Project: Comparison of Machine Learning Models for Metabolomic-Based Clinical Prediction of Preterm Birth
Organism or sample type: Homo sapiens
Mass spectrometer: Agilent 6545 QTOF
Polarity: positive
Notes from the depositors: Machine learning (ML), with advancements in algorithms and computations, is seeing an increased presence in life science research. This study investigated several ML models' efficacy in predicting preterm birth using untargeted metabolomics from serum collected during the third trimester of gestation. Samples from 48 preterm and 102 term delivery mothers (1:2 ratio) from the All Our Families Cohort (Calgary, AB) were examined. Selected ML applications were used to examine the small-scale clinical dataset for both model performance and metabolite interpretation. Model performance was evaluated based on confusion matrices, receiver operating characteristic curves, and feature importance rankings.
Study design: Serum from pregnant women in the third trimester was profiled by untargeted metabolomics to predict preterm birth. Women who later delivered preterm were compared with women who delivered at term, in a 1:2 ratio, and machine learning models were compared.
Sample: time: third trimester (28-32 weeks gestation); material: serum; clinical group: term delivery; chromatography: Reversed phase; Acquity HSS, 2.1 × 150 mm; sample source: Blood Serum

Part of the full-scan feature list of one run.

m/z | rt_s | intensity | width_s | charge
584.261 | 873 | 9.9e2 | 5 | -
299.138 | 873 | 9.1e2 | 6 | -
284.114 | 873 | 6.8e2 | 4 | -
607.251 | 873 | 5.3e2 | 5 | -
100.112 | 873 | 3.5e2 | 6 | -
283.107 | 874 | 4.2e2 | 3 | -
643.185 | 875 | 2.7e2 | 3 | -
461.271 | 877 | 2.2e2 | 3 | -
388.210 | 879 | 5.4e2 | 17 | -
75.945 | 881 | 7.3e2 | 13 | -
287.907 | 881 | 3.5e2 | 6 | -
619.488 | 881 | 3.9e2 | 5 | -
147.952 | 882 | 5.9e2 | 19 | -
146.956 | 882 | 3.6e2 | 10 | -
523.599 | 883 | 4.9e2 | 73 | -
112.018 | 883 | 7.0e2 | 12 | -
190.978 | 884 | 3.2e2 | 6 | -
165.991 | 884 | 5.6e2 | 9 | -
59.930 | 884 | 5.0e2 | 11 | -
188.978 | 884 | 1.1e3 | 16 | -
102.954 | 884 | 7.5e2 | 12 | -
74.937 | 884 | 5.2e2 | 17 | -
494.809 | 884 | 3.7e2 | 9 | -
286.906 | 885 | 1.4e3 | 15 | -
115.942 | 885 | 4.2e2 | 9 | -
77.940 | 885 | 3.5e2 | 7 | -
430.911 | 885 | 2.8e2 | 3 | -
244.885 | 885 | 8.1e2 | 15 | -
118.086 | 885 | 4.7e2 | 11 | -
252.972 | 885 | 4.5e2 | 25 | -
215.889 | 885 | 4.0e2 | 10 | -
99.512 | 885 | 3.1e2 | 6 | -
87.936 | 885 | 1.2e3 | 12 | -
86.941 | 885 | 5.7e2 | 15 | -
71.492 | 885 | 5.6e2 | 6 | -
141.983 | 886 | 1.6e3 | 16 | -
138.980 | 886 | 1.2e3 | 9 | -
117.959 | 886 | 1.1e3 | 14 | -
128.963 | 886 | 1.1e3 | 13 | -
57.934 | 886 | 1.1e3 | 11 | -
113.947 | 886 | 6.8e2 | 15 | -
70.495 | 886 | 6.6e2 | 8 | -
453.783 | 886 | 4.0e2 | 7 | -
83.997 | 886 | 3.9e2 | 6 | -
302.896 | 886 | 3.2e2 | 5 | -
288.903 | 886 | 3.0e2 | 6 | -
111.020 | 886 | 1.6e3 | 11 | -
71.990 | 886 | 8.5e2 | 6 | -
116.972 | 886 | 5.5e2 | 16 | -
241.889 | 886 | 4.0e2 | 3 | -
366.896 | 886 | 3.1e2 | 5 | -
92.503 | 886 | 1.4e3 | 10 | -
162.945 | 886 | 1.4e3 | 12 | -
78.999 | 886 | 1.1e3 | 8 | -
125.972 | 886 | 6.6e2 | 15 | -
247.877 | 886 | 3.9e2 | 10 | -
202.978 | 887 | 7.5e2 | 10 | -
93.503 | 887 | 4.6e2 | 10 | -
79.997 | 887 | 4.3e2 | 8 | -
97.953 | 887 | 4.3e2 | 9 | -
92.006 | 887 | 1.1e3 | 10 | -
246.880 | 887 | 4.0e2 | 15 | -
296.294 | 887 | 3.0e2 | 9 | -
432.236 | 888 | 2.8e2 | 5 | -
100.076 | 888 | 7.5e2 | 9 | -
158.154 | 888 | 3.5e2 | 4 | -
380.208 | 888 | 2.4e2 | 3 | -
281.247 | 889 | 6.9e2 | 10 | -
163.075 | 889 | 4.3e2 | 11 | -
415.210 | 891 | 4.0e2 | 13 | -
876.799 | 893 | 3.6e2 | 9 | -
395.220 | 894 | 2.5e2 | 2 | -
317.268 | 894 | 3.2e2 | 8 | -
653.426 | 895 | 7.9e2 | 12 | -
619.489 | 895 | 3.9e2 | 10 | -
655.424 | 896 | 3.2e2 | 5 | -
654.431 | 896 | 3.6e2 | 4 | -
423.250 | 897 | 3.4e2 | 20 | -
395.218 | 899 | 3.3e2 | 6 | -
141.958 | 900 | 4.2e2 | 7 | -
118.122 | 900 | 3.3e2 | 2 | -
380.208 | 901 | 3.8e2 | 7 | -
430.912 | 904 | 3.4e2 | 9 | -
294.938 | 906 | 3.4e2 | 8 | -
118.122 | 907 | 3.2e2 | 6 | -
118.122 | 910 | 3.7e2 | 16 | -
143.033 | 910 | 3.2e2 | 4 | -
143.033 | 914 | 3.1e2 | 2 | -
925.014 | 916 | 3.5e2 | 8 | -
143.033 | 925 | 2.7e2 | 2 | -
430.912 | 925 | 2.8e2 | 4 | -
925.014 | 929 | 3.5e2 | 12 | -
967.063 | 938 | 2.8e2 | 6 | -
294.938 | 940 | 2.9e2 | 4 | -
430.912 | 941 | 3.6e2 | 5 | -
118.122 | 942 | 4.0e2 | 15 | -
143.033 | 947 | 3.0e2 | 7 | -
118.122 | 950 | 3.8e2 | 9 | -
925.014 | 951 | 3.3e2 | 16 | -
143.033 | 956 | 3.0e2 | 5 | -
143.033 | 961 | 3.4e2 | 10 | -
118.122 | 961 | 2.9e2 | 3 | -
118.122 | 967 | 3.0e2 | 5 | -
925.014 | 969 | 3.8e2 | 13 | -
143.033 | 973 | 3.1e2 | 5 | -
118.122 | 974 | 3.7e2 | 10 | -
925.015 | 983 | 3.5e2 | 2 | -
143.033 | 984 | 2.7e2 | 6 | -
967.062 | 988 | 2.4e2 | 3 | -
294.937 | 990 | 3.4e2 | 2 | -
118.122 | 996 | 3.3e2 | 5 | -
430.913 | 1007 | 2.7e2 | 2 | -
118.122 | 1011 | 4.6e2 | 29 | -
294.938 | 1015 | 2.5e2 | 3 | -
143.033 | 1016 | 3.2e2 | 13 | -
925.014 | 1025 | 3.1e2 | 33 | -
143.033 | 1037 | 4.3e2 | 3 | -
294.937 | 1039 | 2.8e2 | 3 | -
118.122 | 1041 | 3.3e2 | 3 | -
143.033 | 1043 | 2.9e2 | 5 | -
925.013 | 1044 | 3.3e2 | 11 | -
430.912 | 1044 | 3.1e2 | 3 | -
118.122 | 1045 | 3.3e2 | 4 | -
143.033 | 1052 | 3.1e2 | 2 | -
294.937 | 1054 | 2.8e2 | 2 | -
925.013 | 1058 | 3.3e2 | 6 | -
925.014 | 1062 | 3.1e2 | 2 | -
294.938 | 1064 | 3.2e2 | 2 | -
430.911 | 1068 | 3.4e2 | 3 | -
294.938 | 1069 | 2.9e2 | 4 | -
430.912 | 1072 | 2.9e2 | 2 | -
118.122 | 1076 | 3.6e2 | 21 | -
143.033 | 1077 | 3.0e2 | 8 | -
925.014 | 1081 | 3.4e2 | 19 | -
925.014 | 1092 | 3.4e2 | 16 | -
143.033 | 1093 | 3.6e2 | 11 | -
430.912 | 1095 | 3.2e2 | 6 | -
143.033 | 1102 | 3.2e2 | 9 | -
118.122 | 1105 | 3.5e2 | 8 | -
430.912 | 1106 | 2.9e2 | 2 | -
925.013 | 1107 | 3.5e2 | 8 | -
143.033 | 1113 | 3.0e2 | 3 | -
143.033 | 1134 | 3.4e2 | 4 | -
430.912 | 1135 | 2.6e2 | 5 | -
